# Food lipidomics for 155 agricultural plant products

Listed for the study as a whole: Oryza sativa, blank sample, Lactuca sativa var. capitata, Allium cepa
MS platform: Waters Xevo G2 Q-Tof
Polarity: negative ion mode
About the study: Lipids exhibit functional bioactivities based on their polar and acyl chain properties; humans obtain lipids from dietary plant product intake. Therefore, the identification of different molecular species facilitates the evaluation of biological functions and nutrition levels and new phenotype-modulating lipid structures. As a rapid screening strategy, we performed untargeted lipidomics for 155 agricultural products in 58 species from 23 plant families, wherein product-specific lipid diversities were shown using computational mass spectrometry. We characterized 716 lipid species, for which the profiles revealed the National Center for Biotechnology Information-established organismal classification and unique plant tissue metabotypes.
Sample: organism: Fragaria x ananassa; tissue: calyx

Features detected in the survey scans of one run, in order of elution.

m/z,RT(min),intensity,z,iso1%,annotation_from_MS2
987.626,4.22,2.0e4,1,65,
941.620,4.22,2.5e3,1,54,
1004.618,4.22,2.5e3,1,39,
977.597,4.22,2.2e3,1,38,
1001.633,4.22,7.6e2,-,-,
823.560,4.24,3.7e3,1,67,
840.563,4.26,8.4e2,1,78,
813.551,4.30,1.2e3,-,-,
475.380,4.31,4.6e3,1,30,
695.463,4.31,1.2e3,-,-,
819.547,4.31,1.2e3,1,63,
749.533,4.32,6.7e3,1,54,PG 34:0; C40H79O10P [M-H]-
473.365,4.32,3.5e3,1,28,
669.452,4.32,1.4e3,-,-,
693.447,4.32,1.1e3,-,-,
547.396,4.32,9.3e2,-,-,
178.842,4.33,2.6e3,-,-,
812.543,4.33,2.1e3,-,-,
818.553,4.33,2.0e3,-,-,
180.841,4.33,1.0e3,-,-,
746.573,4.34,2.0e3,-,-,
176.843,4.34,1.7e3,-,-,
818.547,4.34,1.4e3,-,-,
845.569,4.34,9.6e2,1,55,
158.975,4.34,8.2e2,-,-,
740.523,4.36,2.0e4,1,46,PE 36:3; C41H76NO8P [M-H]-
1524.089,4.36,1.7e3,1,72,
828.576,4.38,1.6e4,1,57,
443.353,4.40,1.4e5,1,32,
816.566,4.40,8.8e2,-,-,
768.558,4.40,8.8e2,-,-,
816.577,4.42,8.0e2,-,-,
799.560,4.42,7.5e2,-,-,
989.638,4.44,2.2e3,-,-,
411.383,4.44,1.8e3,-,-,
989.542,4.45,1.8e3,-,-,
1065.488,4.47,4.1e3,-,-,
951.510,4.49,2.0e5,1,74,
965.527,4.49,5.0e3,1,73,
941.479,4.49,1.5e3,1,77,
1017.530,4.49,9.3e2,1,47,
1097.542,4.49,7.4e2,-,-,
1001.535,4.49,7.0e2,1,81,
968.502,4.50,5.6e3,1,66,
1424.898,4.50,1.2e3,1,44,
1039.529,4.50,1.0e3,1,89,
1014.534,4.50,8.4e2,-,-,
1066.495,4.52,3.8e3,1,68,
517.386,4.52,2.5e3,1,24,
990.528,4.53,2.4e3,1,83,
657.493,4.53,2.1e3,1,53,
1019.489,4.53,7.3e2,-,-,
503.410,4.54,2.5e3,1,40,
487.379,4.56,3.0e3,-,-,
804.570,4.56,1.1e3,-,-,
760.585,4.56,8.8e2,1,48,
693.451,4.57,1.1e3,-,-,
825.569,4.58,5.3e3,1,57,
842.564,4.58,2.1e3,-,-,
815.546,4.58,1.7e3,-,-,
488.384,4.58,9.4e2,-,-,
818.551,4.58,7.2e2,-,-,
814.561,4.59,7.5e2,-,-,
475.380,4.60,2.2e3,1,42,
501.392,4.61,9.2e2,-,-,
843.581,4.61,7.7e2,-,-,
457.368,4.63,1.2e4,1,35,
742.539,4.63,1.1e4,1,48,
495.479,4.63,5.7e3,1,28,
830.589,4.65,1.1e4,1,47,PC 36:2; C44H84NO8P [M+HCOO]-
425.398,4.68,9.8e2,1,44,
847.575,4.68,9.3e2,-,-,
820.563,4.68,7.6e2,1,55,
367.358,4.69,5.5e3,1,32,
581.525,4.69,1.4e3,1,37,
990.536,4.73,9.2e2,-,-,
774.600,4.74,2.5e3,1,61,
968.503,4.74,2.0e3,1,50,
765.613,4.74,8.2e2,1,57,
942.480,4.74,8.2e2,-,-,
1065.489,4.74,8.1e2,-,-,
951.512,4.75,1.8e4,1,75,
503.410,4.76,6.6e3,1,30,
941.482,4.76,7.4e2,-,-,
439.416,4.80,2.6e3,-,-,
440.411,4.80,8.0e2,-,-,
501.395,4.80,4.3e3,1,39,
769.550,4.80,1.5e3,-,-,
975.620,4.81,8.9e2,-,-,
860.646,4.81,4.9e3,1,53,
768.554,4.81,3.1e3,1,58,
850.615,4.81,2.9e3,1,56,
814.643,4.82,2.9e3,1,47,
877.636,4.82,2.5e3,1,47,
878.637,4.82,1.4e3,-,-,
827.588,4.82,8.6e2,-,-,
489.395,4.83,7.0e3,1,29,
974.625,4.83,8.1e2,-,-,
471.383,4.87,3.7e5,1,36,C31H51O3-
943.774,4.87,9.4e3,1,66,
697.473,4.87,1.0e3,-,-,
534.376,4.87,9.7e2,-,-,
471.618,4.87,9.3e2,-,-,
634.235,4.87,7.5e2,-,-,
507.362,4.89,2.2e3,-,-,
491.408,4.89,1.2e3,-,-,
509.358,4.89,1.1e3,1,26,
487.414,4.95,3.8e3,1,40,
533.421,4.95,2.2e3,-,-,
381.374,4.95,1.1e3,-,-,
856.605,4.96,7.7e2,1,65,
788.617,4.97,1.0e3,-,-,
545.421,4.98,3.8e3,1,45,
832.605,4.98,1.2e3,-,-,
671.464,4.99,1.2e3,-,-,
693.446,4.99,9.4e2,1,38,
996.709,5.00,9.2e2,-,-,
828.568,5.01,8.1e2,-,-,
531.441,5.01,3.9e3,1,47,
691.425,5.01,8.0e2,-,-,
691.438,5.02,1.1e3,-,-,
988.643,5.02,9.2e2,1,61,
697.481,5.02,8.5e2,1,52,
874.661,5.03,4.4e3,1,46,
891.651,5.03,3.0e3,1,38,
515.411,5.03,2.6e3,-,-,
727.532,5.04,8.2e2,-,-,
828.657,5.04,2.8e3,1,43,
100.932,5.04,1.6e3,1,14,
864.634,5.05,2.4e3,1,57,
180.840,5.06,1.4e3,-,-,
953.520,5.06,8.8e2,-,-,
503.409,5.08,1.5e5,1,36,C32H55O4-
1007.825,5.08,9.8e3,1,64,C64H111O8-
566.406,5.08,5.1e3,1,37,
158.975,5.08,2.7e3,1,16,
178.841,5.08,2.6e3,-,-,
587.440,5.08,2.0e3,-,-,
770.565,5.08,1.0e3,1,66,
663.394,5.09,5.5e3,1,59,
523.507,5.09,1.9e3,-,-,
176.843,5.10,1.6e3,-,-,
529.423,5.10,8.0e2,-,-,
485.398,5.14,2.0e4,1,36,C32H53O3-
884.534,5.18,1.2e3,1,48,
693.445,5.18,9.1e2,-,-,
715.586,5.19,1.5e3,-,-,
688.562,5.19,1.1e3,-,-,
812.575,5.19,7.1e2,-,-,
395.388,5.20,1.6e4,1,22,
698.589,5.20,1.3e3,-,-,
1287.917,5.23,1.4e4,1,91,
927.500,5.23,2.7e3,1,56,
531.442,5.23,1.7e3,1,37,
958.543,5.23,8.0e2,-,-,
937.530,5.25,2.3e5,1,75,
954.524,5.25,6.9e3,1,77,
951.545,5.25,5.1e3,1,79,
1053.511,5.25,2.4e3,1,58,
976.548,5.25,2.3e3,-,-,
937.759,5.25,1.9e3,-,-,
1423.960,5.25,1.8e3,1,95,
1025.546,5.28,1.2e3,1,60,
990.552,5.28,9.1e2,-,-,
1004.558,5.28,8.0e2,-,-,
1051.509,5.29,4.4e3,-,-,
1000.559,5.29,8.5e2,-,-,
993.553,5.29,7.5e2,-,-,
1055.535,5.29,7.4e2,-,-,
888.676,5.30,5.0e3,1,56,
842.670,5.30,2.4e3,1,66,
977.553,5.30,2.2e3,-,-,
987.553,5.30,1.5e3,-,-,
975.556,5.30,1.4e3,-,-,
180.839,5.30,8.9e2,-,-,
1007.539,5.30,7.0e2,-,-,
1411.960,5.32,1.0e3,-,-,
651.591,5.32,1.0e3,-,-,
517.425,5.34,7.5e3,1,31,C33H57O4-
878.649,5.34,1.8e3,-,-,
905.667,5.34,1.4e3,1,62,
879.641,5.38,1.5e3,1,61,
999.838,5.38,3.3e3,1,89,
499.414,5.39,1.9e5,1,39,
535.391,5.40,2.0e3,1,41,
660.257,5.40,7.2e2,-,-,
495.479,5.41,2.1e3,-,-,
499.659,5.42,7.3e2,-,-,
755.567,5.43,9.4e2,-,-,
729.598,5.44,2.7e3,1,66,
180.841,5.44,1.3e3,-,-,
860.639,5.44,1.2e3,-,-,
826.581,5.44,1.0e3,-,-,
682.600,5.44,9.8e2,-,-,
887.649,5.44,7.9e2,-,-,
712.606,5.45,2.6e3,1,49,
870.669,5.45,1.8e3,1,51,
669.448,5.45,8.8e2,-,-,
523.473,5.45,7.9e2,-,-,
702.579,5.46,2.6e3,1,38,
811.619,5.46,2.3e3,1,49,
666.604,5.46,1.5e3,1,64,
824.661,5.46,8.8e2,-,-,
515.446,5.47,4.7e3,1,45,
561.452,5.47,3.4e3,1,34,
765.614,5.47,2.2e3,1,77,
765.620,5.48,2.2e3,1,78,
585.490,5.48,7.4e2,-,-,
1051.715,5.49,9.1e2,-,-,
409.403,5.50,1.9e3,1,25,
1049.721,5.50,1.3e3,-,-,
559.472,5.51,1.2e4,1,39,C36H63O4-
892.667,5.51,1.5e3,-,-,
622.470,5.51,1.2e3,1,46,
894.664,5.51,8.1e2,-,-,
919.679,5.52,1.7e3,1,57,
477.432,5.52,9.9e2,-,-,
902.691,5.53,2.1e3,1,60,
856.685,5.53,1.4e3,1,62,
670.443,5.54,7.1e2,-,-,
695.470,5.54,7.1e2,-,-,
940.530,5.56,1.9e3,-,-,
937.531,5.57,1.4e4,1,83,
954.518,5.57,1.4e3,1,57,
100.932,5.57,1.3e3,-,-,
1426.978,5.57,1.0e3,-,-,
180.838,5.57,1.0e3,-,-,
927.492,5.57,8.8e2,1,52,
955.518,5.57,8.5e2,1,60,
1051.505,5.57,7.4e2,-,-,
531.440,5.58,7.1e4,1,40,C34H59O4-
691.423,5.58,5.5e3,1,50,
1424.987,5.58,4.3e3,-,-,
594.437,5.58,3.4e3,1,41,
1423.974,5.58,2.9e3,-,-,
1063.879,5.58,2.4e3,-,-,
158.974,5.58,1.7e3,-,-,
693.440,5.58,1.2e3,-,-,
615.469,5.60,1.2e3,-,-,
708.611,5.63,9.0e2,-,-,
514.430,5.64,6.0e3,1,27,
513.429,5.66,2.0e4,1,38,C34H57O3-
561.485,5.66,1.6e3,-,-,
898.635,5.66,1.3e3,1,81,
881.646,5.68,1.7e4,1,54,
871.618,5.68,2.1e3,1,69,
716.593,5.69,2.4e3,1,51,
696.610,5.69,2.3e3,1,37,
840.601,5.69,1.2e3,-,-,
726.621,5.70,3.9e3,1,49,
680.617,5.70,3.2e3,1,36,
744.617,5.70,1.4e3,-,-,
841.602,5.70,1.1e3,-,-,
680.612,5.72,2.5e3,1,46,
1026.727,5.72,1.4e3,1,38,
1025.726,5.72,1.2e3,-,-,
559.470,5.73,8.2e3,1,46,
423.419,5.76,2.2e4,1,36,C28H55O2-
906.674,5.76,1.0e3,1,61,
933.696,5.76,9.8e2,1,58,
916.709,5.77,1.3e3,1,76,
1051.745,5.77,8.7e2,1,88,
908.685,5.77,8.3e2,-,-,
180.841,5.78,1.0e3,-,-,
812.614,5.79,1.0e3,-,-,
495.479,5.82,1.6e3,1,44,
545.455,5.84,8.6e3,1,35,
1193.709,5.84,8.3e2,-,-,
1079.734,5.86,1.9e4,1,67,
1069.705,5.86,3.4e3,1,70,
1096.729,5.86,2.6e3,1,78,
495.473,5.86,1.8e3,-,-,
783.595,5.87,1.0e3,1,54,
1147.711,5.87,9.8e2,-,-,
1093.756,5.87,8.6e2,-,-,
527.444,5.92,1.0e5,1,40,
1055.900,5.92,1.0e3,-,-,
727.617,5.93,1.8e3,1,32,
700.600,5.93,1.4e3,1,34,
876.641,5.93,7.8e2,-,-,
710.633,5.94,2.7e3,-,-,
711.627,5.94,1.6e3,-,-,
757.628,5.94,9.4e2,-,-,
780.608,5.94,8.8e2,-,-,
694.632,5.94,7.2e2,1,51,
740.644,5.94,7.0e2,-,-,
730.612,5.96,8.0e2,-,-,
617.550,5.96,8.0e2,-,-,
523.504,5.96,7.1e2,-,-,
883.662,5.97,1.3e4,1,60,
873.636,5.97,3.0e3,1,55,
783.601,5.97,1.6e3,-,-,
601.480,5.97,1.2e3,-,-,
551.502,5.98,5.3e3,1,42,
900.654,5.98,1.4e3,-,-,
1027.737,6.00,2.5e3,1,71,
543.478,6.00,1.5e3,-,-,
100.933,6.03,1.3e3,-,-,
827.634,6.03,9.2e2,-,-,
587.502,6.03,2.9e3,1,59,
826.626,6.03,9.7e2,-,-,
764.606,6.05,4.1e3,1,39,
559.471,6.10,5.4e4,1,41,C36H63O4-
869.554,6.10,2.3e4,1,59,
719.455,6.10,7.5e2,1,36,
1081.747,6.12,1.4e3,1,45,
876.659,6.19,8.6e2,-,-,
541.461,6.19,3.6e3,-,-,
849.631,6.19,1.7e3,-,-,
860.668,6.20,3.3e3,1,41,
724.641,6.20,9.1e2,-,-,
542.464,6.20,1.8e3,-,-,
761.584,6.20,1.2e3,-,-,
859.663,6.21,5.4e3,-,-,
587.503,6.23,5.4e3,1,40,
1029.758,6.23,1.4e3,-,-,
762.586,6.23,9.6e2,-,-,
748.609,6.23,8.0e2,1,44,
1030.761,6.24,1.5e3,1,34,
176.843,6.25,9.7e2,-,-,
1441.906,6.25,1.8e3,-,-,
885.676,6.27,1.8e3,1,43,
1442.907,6.27,1.7e3,1,55,
765.624,6.28,8.1e2,-,-,
1029.744,6.28,1.1e3,-,-,
197.805,6.28,7.3e2,-,-,
1442.928,6.28,1.5e3,-,-,
869.556,6.30,6.8e3,1,59,
322.717,6.31,7.0e2,-,-,
451.450,6.32,2.1e4,1,33,
176.841,6.32,9.8e2,-,-,
180.841,6.32,7.9e2,-,-,
573.488,6.33,1.8e3,1,58,
531.405,6.35,1.1e4,1,41,
1057.755,6.35,2.2e3,1,72,
524.517,6.37,7.6e2,-,-,
523.516,6.40,1.0e3,-,-,
812.632,6.40,8.1e2,-,-,
1055.778,6.41,1.0e3,1,91,
811.632,6.41,9.4e2,-,-,
581.494,6.43,1.1e3,-,-,
555.479,6.45,3.7e4,1,42,
100.932,6.45,1.2e3,-,-,
618.475,6.45,7.3e2,-,-,
579.536,6.49,9.9e3,1,43,
1443.937,6.52,1.7e3,1,86,
877.656,6.53,1.2e3,1,62,
764.612,6.53,7.5e2,-,-,
877.666,6.53,1.1e3,1,72,
158.975,6.54,9.6e2,-,-,
1445.928,6.55,9.7e2,-,-,
180.838,6.55,8.5e2,-,-,
178.841,6.55,2.4e3,-,-,
465.469,6.58,2.1e3,-,-,
545.495,6.58,7.7e2,-,-,
747.485,6.58,7.2e2,1,67,
587.505,6.59,1.4e4,1,41,C38H67O4-
465.463,6.60,2.2e3,-,-,
650.507,6.61,7.1e2,-,-,
889.703,6.64,1.2e3,-,-,
877.674,6.65,1.4e3,1,59,
887.696,6.66,5.3e3,1,52,
669.456,6.66,7.3e2,-,-,
570.496,6.69,1.0e3,1,32,
109.040,6.69,7.6e2,-,-,
569.494,6.70,2.4e3,1,40,
615.536,6.71,7.7e2,-,-,
905.685,6.73,8.0e2,-,-,
906.688,6.74,8.0e2,-,-,
859.679,6.75,7.3e2,-,-,
848.599,6.76,1.1e3,1,76,
1085.786,6.77,1.1e3,-,-,
1446.949,6.78,8.2e2,-,-,
1445.946,6.79,1.1e3,1,68,
158.974,6.79,9.0e2,-,-,
180.839,6.81,1.1e3,-,-,
176.843,6.85,1.1e3,-,-,
479.482,6.87,2.6e4,1,39,
559.435,6.87,6.7e3,1,56,
640.319,6.87,7.4e2,-,-,
863.621,6.91,1.4e3,-,-,
862.618,6.93,1.5e3,-,-,
905.685,6.94,3.4e3,1,57,
583.508,6.95,2.7e4,1,43,
197.808,6.98,7.4e2,-,-,
608.567,6.98,1.2e3,1,30,
607.566,7.01,2.8e3,-,-,
180.841,7.05,7.9e2,-,-,
615.533,7.08,9.5e2,-,-,
180.839,7.10,8.3e2,-,-,
934.717,7.13,1.2e3,-,-,
887.710,7.13,1.9e3,1,58,
493.499,7.13,1.3e3,-,-,
933.712,7.14,1.8e3,-,-,
597.524,7.20,9.9e2,-,-,
176.842,7.22,8.4e2,-,-,
819.594,7.24,7.1e2,-,-,
962.770,7.28,7.3e2,1,57,
962.746,7.29,8.8e2,-,-,
176.844,7.30,9.1e2,-,-,
